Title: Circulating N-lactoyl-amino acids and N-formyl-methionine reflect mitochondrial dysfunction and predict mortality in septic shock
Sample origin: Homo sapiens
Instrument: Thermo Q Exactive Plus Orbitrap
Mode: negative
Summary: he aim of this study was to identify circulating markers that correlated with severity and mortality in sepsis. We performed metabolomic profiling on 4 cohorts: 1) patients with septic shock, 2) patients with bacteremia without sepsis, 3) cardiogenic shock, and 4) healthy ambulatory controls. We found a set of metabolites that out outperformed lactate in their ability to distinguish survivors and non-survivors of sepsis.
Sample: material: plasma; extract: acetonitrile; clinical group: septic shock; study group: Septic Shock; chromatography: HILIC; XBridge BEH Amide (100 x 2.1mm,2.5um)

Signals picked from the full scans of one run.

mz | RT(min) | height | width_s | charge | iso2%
689.252 | 1.61 | 4.2e5 | 5 | 1 | -
201.150 | 1.61 | 3.8e5 | 3 | - | -
183.103 | 1.61 | 3.8e5 | 3 | - | -
211.134 | 1.61 | 3.4e5 | 3 | - | -
509.288 | 1.61 | 3.3e5 | 3 | - | -
109.041 | 1.61 | 3.3e5 | 8 | - | -
163.076 | 1.61 | 3.0e5 | 7 | - | -
84.009 | 1.61 | 3.0e5 | 8 | - | -
270.014 | 1.61 | 2.9e5 | 5 | - | -
150.031 | 1.61 | 2.9e5 | 3 | - | -
81.022 | 1.61 | 2.7e5 | 3 | - | -
141.071 | 1.61 | 2.7e5 | 6 | - | -
233.067 | 1.61 | 2.7e5 | 6 | - | -
333.207 | 1.61 | 2.5e5 | 5 | - | -
203.997 | 1.61 | 2.5e5 | 6 | - | -
537.416 | 1.61 | 2.5e5 | 5 | - | -
311.223 | 1.61 | 2.4e5 | 8 | - | -
157.066 | 1.61 | 2.3e5 | 5 | - | -
189.052 | 1.61 | 2.3e5 | 7 | - | -
253.145 | 1.61 | 2.1e5 | 3 | - | -
315.095 | 1.61 | 2.1e5 | 5 | - | -
313.964 | 1.61 | 2.1e5 | 3 | - | -
91.055 | 1.61 | 2.1e5 | 3 | - | -
134.061 | 1.61 | 2.0e5 | 5 | - | -
562.252 | 1.61 | 1.9e5 | 3 | - | -
124.015 | 1.61 | 1.6e5 | 3 | - | -
313.239 | 1.61 | 1.5e5 | 8 | - | -
139.051 | 1.61 | 1.3e5 | 5 | - | -
230.055 | 1.61 | 1.2e5 | 3 | - | -
266.009 | 1.61 | 1.1e5 | 5 | - | -
285.125 | 1.61 | 1.0e5 | 6 | - | -
135.045 | 1.61 | 9.6e4 | 14 | - | -
509.384 | 1.61 | 8.4e4 | 7 | - | -
161.061 | 1.61 | 7.1e4 | 8 | - | -
122.035 | 1.61 | 6.6e4 | 12 | - | -
202.051 | 1.63 | 7.6e5 | 5 | - | -
761.581 | 1.63 | 7.1e5 | 7 | 1 | -
149.024 | 1.63 | 5.5e5 | 5 | - | -
182.046 | 1.63 | 4.7e5 | 11 | - | -
787.597 | 1.63 | 1.5e5 | 6 | - | -
313.119 | 1.63 | 9.3e4 | 8 | - | -
189.056 | 1.63 | 7.2e4 | 6 | - | -
85.030 | 1.65 | 3.4e5 | 18 | - | -
102.064 | 1.65 | 2.1e5 | 29 | - | -
263.129 | 1.65 | 1.3e5 | 6 | - | -
258.008 | 1.65 | 1.2e5 | 13 | - | -
227.033 | 1.65 | 6.1e4 | 17 | - | -
423.240 | 1.65 | 6.0e4 | 6 | - | -
829.607 | 1.65 | 4.7e4 | 18 | - | -
211.059 | 1.67 | 5.7e5 | 17 | 1 | -
141.092 | 1.67 | 5.7e5 | 18 | - | -
247.082 | 1.67 | 4.8e5 | 15 | - | -
626.346 | 1.67 | 1.4e5 | 5 | - | -
887.621 | 1.67 | 6.9e4 | 8 | - | -
85.066 | 1.67 | 4.9e4 | 15 | - | -
129.092 | 1.69 | 5.7e5 | 15 | 1 | -
602.346 | 1.69 | 4.0e5 | 5 | 1 | -
129.106 | 1.69 | 4.0e5 | 5 | - | -
129.008 | 1.69 | 3.0e5 | 9 | - | -
129.064 | 1.69 | 2.9e5 | 13 | - | -
563.347 | 1.69 | 2.4e5 | 5 | - | -
565.363 | 1.69 | 1.4e5 | 5 | - | -
178.051 | 1.69 | 1.2e5 | 17 | - | -
568.362 | 1.69 | 1.0e5 | 5 | - | -
297.124 | 1.69 | 1.0e5 | 6 | - | -
128.072 | 1.69 | 9.5e4 | 17 | - | -
253.135 | 1.69 | 8.9e4 | 7 | - | -
200.093 | 1.69 | 8.5e4 | 18 | - | -
102.038 | 1.69 | 4.2e4 | 112 | - | -
110.976 | 1.69 | 3.1e4 | 9 | - | -
578.346 | 1.71 | 8.2e5 | 5 | 1 | -
449.255 | 1.71 | 3.8e5 | 6 | 1 | -
624.388 | 1.71 | 2.4e5 | 6 | 1 | -
129.041 | 1.71 | 1.4e5 | 7 | - | -
526.296 | 1.71 | 1.2e5 | 4 | - | -
561.331 | 1.71 | 1.1e5 | 4 | - | -
300.200 | 1.71 | 7.8e4 | 5 | - | -
478.294 | 1.73 | 6.8e5 | 6 | 1 | -
85.005 | 1.73 | 5.1e5 | 20 | - | -
480.310 | 1.73 | 4.6e5 | 5 | 1 | -
557.320 | 1.73 | 4.0e5 | 5 | 1 | -
287.612 | 1.73 | 3.8e5 | 7 | 2 | -
328.162 | 1.73 | 2.5e5 | 6 | - | -
177.040 | 1.73 | 2.3e5 | 13 | - | -
556.327 | 1.73 | 1.8e5 | 6 | - | -
552.331 | 1.73 | 9.6e4 | 5 | - | -
540.330 | 1.73 | 8.4e4 | 6 | - | -
197.155 | 1.73 | 7.2e4 | 6 | - | -
295.808 | 1.73 | 5.0e4 | 17 | - | -
147.947 | 1.73 | 3.7e4 | 21 | - | -
512.268 | 1.75 | 1.5e5 | 6 | - | -
129.859 | 1.75 | 1.1e5 | 9 | - | -
128.260 | 1.75 | 1.1e5 | 7 | - | -
819.551 | 1.75 | 1.0e5 | 9 | 1 | -
220.887 | 1.75 | 4.5e4 | 24 | - | -
256.628 | 1.75 | 3.7e4 | 8 | - | -
476.278 | 1.77 | 7.7e5 | 7 | 1 | -
243.899 | 1.77 | 1.5e5 | 5 | - | -
821.567 | 1.77 | 1.3e5 | 11 | 1 | -
129.076 | 1.77 | 1.2e5 | 11 | - | -
161.913 | 1.77 | 1.1e5 | 10 | - | -
162.940 | 1.77 | 1.0e5 | 10 | - | -
301.079 | 1.77 | 4.3e4 | 7 | - | -
452.278 | 1.79 | 4.3e5 | 7 | 1 | -
133.992 | 1.79 | 3.4e5 | 5 | - | -
281.101 | 1.79 | 3.4e5 | 8 | 1 | -
214.033 | 1.79 | 2.0e5 | 13 | - | -
263.023 | 1.79 | 7.4e4 | 14 | - | -
191.056 | 1.79 | 6.4e4 | 13 | - | -
129.068 | 1.79 | 5.8e4 | 17 | - | -
130.054 | 1.79 | 5.2e4 | 5 | - | -
230.007 | 1.79 | 4.2e4 | 5 | - | -
84.029 | 1.79 | 3.9e4 | 10 | - | -
425.123 | 1.79 | 3.9e4 | 12 | - | -
129.031 | 1.80 | 1.0e5 | 12 | - | -
180.055 | 1.80 | 5.9e4 | 7 | - | -
764.556 | 1.80 | 4.8e4 | 8 | - | -
398.124 | 1.80 | 4.7e4 | 12 | - | -
297.075 | 1.80 | 3.1e4 | 6 | - | -
169.018 | 1.80 | 3.0e4 | 11 | - | -
152.035 | 1.80 | 2.8e4 | 13 | - | -
153.019 | 1.82 | 2.1e5 | 22 | - | -
500.296 | 1.82 | 1.2e5 | 11 | - | -
389.270 | 1.82 | 8.0e4 | 31 | - | -
545.314 | 1.82 | 7.0e4 | 18 | - | -
166.015 | 1.82 | 6.9e4 | 21 | - | -
172.088 | 1.82 | 5.3e4 | 15 | - | -
307.104 | 1.82 | 5.3e4 | 6 | - | -
461.124 | 1.82 | 4.9e4 | 10 | - | -
861.549 | 1.82 | 4.4e4 | 8 | - | -
887.558 | 1.82 | 3.1e4 | 5 | - | -
223.065 | 1.82 | 2.9e4 | 8 | - | -
117.030 | 1.84 | 5.5e5 | 12 | - | -
134.895 | 1.84 | 4.8e5 | 11 | - | -
394.056 | 1.84 | 4.3e5 | 10 | 1 | -
136.891 | 1.84 | 1.5e5 | 10 | - | -
268.997 | 1.84 | 1.2e5 | 13 | - | -
216.034 | 1.84 | 9.4e4 | 16 | - | -
216.078 | 1.84 | 6.2e4 | 16 | - | -
135.895 | 1.84 | 6.1e4 | 7 | - | -
115.035 | 1.84 | 5.8e4 | 13 | - | -
104.026 | 1.84 | 3.7e4 | 19 | - | -
439.374 | 1.84 | 3.6e4 | 6 | - | -
543.298 | 1.84 | 3.5e4 | 19 | - | -
211.098 | 1.84 | 3.5e4 | 13 | - | -
152.011 | 1.84 | 3.5e4 | 12 | - | -
240.036 | 1.84 | 3.2e4 | 6 | - | -
377.095 | 1.84 | 3.1e4 | 5 | - | -
164.018 | 1.84 | 3.0e4 | 13 | - | -
198.997 | 1.84 | 2.9e4 | 6 | - | -
134.007 | 1.87 | 5.3e5 | 17 | 1 | -
130.066 | 1.87 | 3.6e5 | 16 | - | -
113.097 | 1.87 | 3.1e5 | 17 | 1 | -
149.061 | 1.87 | 1.8e5 | 18 | - | -
132.868 | 1.87 | 1.7e5 | 19 | - | -
134.865 | 1.87 | 1.0e5 | 16 | - | -
179.995 | 1.87 | 9.3e4 | 16 | - | -
174.056 | 1.87 | 8.5e4 | 17 | - | -
267.085 | 1.87 | 8.0e4 | 9 | - | -
171.986 | 1.87 | 5.2e4 | 7 | - | -
223.985 | 1.87 | 5.1e4 | 15 | - | -
243.992 | 1.87 | 4.4e4 | 15 | - | -
136.863 | 1.87 | 4.4e4 | 15 | - | -
167.837 | 1.87 | 3.3e4 | 11 | - | -
107.025 | 1.87 | 3.0e4 | 23 | - | -
257.070 | 1.87 | 3.0e4 | 14 | - | -
132.900 | 1.87 | 2.9e4 | 8 | - | -
127.015 | 1.87 | 2.9e4 | 22 | - | -
156.991 | 1.89 | 2.7e5 | 98 | - | -
331.061 | 1.89 | 1.8e5 | 12 | - | -
171.103 | 1.89 | 1.4e5 | 39 | - | -
156.024 | 1.89 | 1.1e5 | 13 | - | -
302.099 | 1.89 | 1.0e5 | 7 | - | -
133.051 | 1.89 | 8.1e4 | 11 | - | -
446.088 | 1.89 | 7.0e4 | 6 | - | -
147.012 | 1.89 | 6.3e4 | 15 | - | -
80.965 | 1.89 | 5.7e4 | 13 | - | -
101.981 | 1.89 | 5.5e4 | 11 | - | -
212.037 | 1.89 | 4.7e4 | 13 | - | -
213.045 | 1.89 | 4.5e4 | 13 | - | -
125.900 | 1.89 | 4.5e4 | 15 | - | -
119.947 | 1.89 | 4.3e4 | 12 | - | -
169.834 | 1.89 | 3.5e4 | 9 | - | -
140.035 | 1.89 | 3.2e4 | 28 | - | -
343.122 | 1.89 | 2.9e4 | 7 | - | -
109.029 | 1.89 | 2.8e4 | 28 | - | -
133.992 | 1.91 | 6.2e5 | 11 | - | -
243.056 | 1.91 | 2.5e5 | 12 | 1 | -
211.084 | 1.91 | 1.8e5 | 12 | - | -
367.037 | 1.91 | 1.5e5 | 10 | 1 | 35
451.307 | 1.91 | 1.2e5 | 32 | - | -
211.030 | 1.91 | 1.1e5 | 12 | - | -
199.018 | 1.91 | 8.6e4 | 12 | - | -
108.020 | 1.91 | 6.9e4 | 15 | - | -
186.077 | 1.91 | 5.5e4 | 21 | - | -
135.987 | 1.91 | 3.0e4 | 11 | - | -
118.005 | 1.91 | 2.8e4 | 45 | - | -
197.043 | 1.93 | 2.3e5 | 15 | - | -
222.992 | 1.93 | 1.6e5 | 13 | - | -
213.017 | 1.93 | 8.0e4 | 11 | - | -
